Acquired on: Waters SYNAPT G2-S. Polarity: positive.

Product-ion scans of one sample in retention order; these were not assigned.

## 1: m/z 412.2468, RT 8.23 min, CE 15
109.0663	73
110.0726	96
112.0853	93
120.0792	79
150.1018	100
152.0801	75
187.1137	67
199.1088	74
215.1335	91
303.3047	68

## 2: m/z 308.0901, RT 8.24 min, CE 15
112.1092	24
116.0150	20
173.0625	21
194.8674	14
209.8726	100
210.8861	23
227.8832	19
237.1373	17
250.0681	14
250.9037	18

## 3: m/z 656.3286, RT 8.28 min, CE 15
120.0811	74
129.0648	83
136.0764	89
153.0560	62
155.0801	46
606.3024	63
622.3004	50
641.9197	49
648.5681	100
649.6811	48

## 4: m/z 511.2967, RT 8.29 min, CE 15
157.1095	100
158.0934	81
212.1423	58
241.1534	56
242.1072	59
252.0650	69
390.4049	57
402.6969	65
493.1482	55
511.2942	98

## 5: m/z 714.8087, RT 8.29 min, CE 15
167.1184	77
549.9326	100
616.7684	64
631.3069	68
677.1483	56
683.6521	79
690.1524	64
703.9284	62
711.8006	65
714.8082	57

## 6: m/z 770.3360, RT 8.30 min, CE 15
101.0716	75
578.0796	68
618.6475	58
647.2379	64
735.8339	61
739.0873	83
745.5807	79
749.2974	57
758.3110	60
770.3420	100

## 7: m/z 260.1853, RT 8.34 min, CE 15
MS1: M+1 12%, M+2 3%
108.0538	56
130.0855	49
140.9577	61
144.1041	57
148.9096	66
174.1274	59
176.9615	64
200.9266	100
220.9981	51
238.9279	53

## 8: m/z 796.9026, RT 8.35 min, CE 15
433.2066	20
672.0129	15
673.3689	22
737.3251	19
739.0331	15
741.5136	15
758.3539	22
788.3925	15
791.3768	16
796.9051	100

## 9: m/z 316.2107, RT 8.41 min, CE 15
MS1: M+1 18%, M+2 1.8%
121.0762	19
129.0713	24
156.0778	30
157.8826	29
171.0420	29
177.0493	20
216.0359	20
231.1469	19
281.3094	20
316.2133	100

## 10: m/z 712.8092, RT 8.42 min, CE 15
199.1076	76
227.1057	27
651.6527	36
651.9883	90
652.3202	35
668.3023	26
704.2769	30
704.3007	44
704.7958	42
712.8112	100

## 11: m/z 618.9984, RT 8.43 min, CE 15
102.0562	7
213.0864	10
425.2042	11
438.7452	8
487.1972	7
564.3156	9
602.3354	7
613.3229	10
613.6599	8
619.0038	100

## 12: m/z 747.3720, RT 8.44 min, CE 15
519.1561	49
579.8897	59
664.3495	48
670.8247	53
699.6807	54
724.5408	47
727.0250	46
734.3615	61
745.1797	100
747.3632	83

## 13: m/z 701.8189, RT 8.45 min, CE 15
185.0890	97
185.0932	83
256.1285	100
266.1116	40
303.1788	55
327.1622	60
327.1684	67
600.2766	53
628.6598	50
652.3246	43

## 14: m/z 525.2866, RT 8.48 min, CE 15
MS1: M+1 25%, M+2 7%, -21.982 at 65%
271.0590	1
525.2869	100

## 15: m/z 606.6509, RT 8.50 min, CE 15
120.0818	100
136.0755	64
180.1000	55
181.0954	68
244.1351	46
299.1409	62
564.6747	48
589.6024	60
600.9528	48
603.2683	48

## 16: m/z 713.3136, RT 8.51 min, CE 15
129.1053	91
181.0604	87
495.7033	66
539.9974	100
592.2983	84
634.2864	67
636.3326	79
642.7418	88
675.6784	84
698.3082	64

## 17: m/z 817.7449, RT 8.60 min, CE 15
227.0991	35
562.7924	30
583.2107	32
756.3817	66
756.7213	100
767.5093	40
786.3076	33
790.3581	65
790.3817	35
805.0486	38

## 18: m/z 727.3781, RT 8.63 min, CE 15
129.1037	36
141.1019	35
142.1047	31
564.2823	36
610.6700	31
613.0820	51
655.3553	100
655.6900	45
693.0283	29
727.3779	37

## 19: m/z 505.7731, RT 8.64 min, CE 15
129.1031	72
130.0470	42
136.0775	42
166.0963	48
172.1167	41
269.0536	48
280.1788	55
326.1809	53
331.0808	100
449.7342	51

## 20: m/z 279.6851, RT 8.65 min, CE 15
114.9513	12
171.0344	18
173.0480	11
173.0548	11
183.1487	14
198.9301	12
201.0452	100
202.0489	37
206.1545	16
235.0429	21

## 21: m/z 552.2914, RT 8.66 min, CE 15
110.0706	66
208.1066	83
372.1310	61
376.9990	100
379.0751	76
390.2429	96
424.0973	71
466.2647	59
471.1249	60
498.8761	69

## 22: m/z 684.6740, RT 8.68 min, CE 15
129.1016	35
208.1123	41
556.2321	34
646.3492	43
646.5374	26
646.6844	52
652.3445	50
656.4898	31
678.4865	36
684.6735	100

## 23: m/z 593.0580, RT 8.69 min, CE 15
110.0708	82
120.0807	100
129.1055	79
130.0479	66
376.9964	72
487.5741	57
540.6885	76
552.9308	75
562.2979	80
579.2624	56

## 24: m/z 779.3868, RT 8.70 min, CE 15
490.2944	7
619.3383	27
620.3411	8
647.3354	13
690.3731	12
690.3835	6
762.3570	18
762.3726	13
763.3662	12
779.3868	100

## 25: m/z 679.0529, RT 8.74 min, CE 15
141.0663	79
235.1122	100
608.2958	85
613.7864	79
632.9240	91
641.2933	76
657.9318	90
673.3470	79
675.0151	84
676.3376	83

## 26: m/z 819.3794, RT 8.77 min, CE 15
113.9014	7
620.3665	6
781.3453	6
785.7803	6
804.6958	7
809.7187	16
809.7476	6
810.0585	6
813.7191	7
819.3846	100

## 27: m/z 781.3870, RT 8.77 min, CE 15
620.3441	33
638.0350	31
683.3501	31
691.3766	52
763.3633	38
767.8333	32
770.7232	45
776.0508	32
779.3851	34
781.3907	100

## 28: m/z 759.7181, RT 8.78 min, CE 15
240.1313	55
708.3738	67
736.2798	58
738.3916	100
738.8814	59
738.9042	59
739.3911	75
740.0203	71
746.4999	72
757.7545	77

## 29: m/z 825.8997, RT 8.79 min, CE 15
492.6840	65
559.7899	67
653.8384	77
762.0226	72
762.3520	98
765.9837	100
793.7536	70
817.4717	59
821.7957	64
825.8999	70

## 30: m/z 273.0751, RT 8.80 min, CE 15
120.9766	96
136.9765	69
144.0425	67
147.0657	72
154.9825	100
167.0743	82
169.0740	71
197.0602	62
203.1515	64
242.1072	71
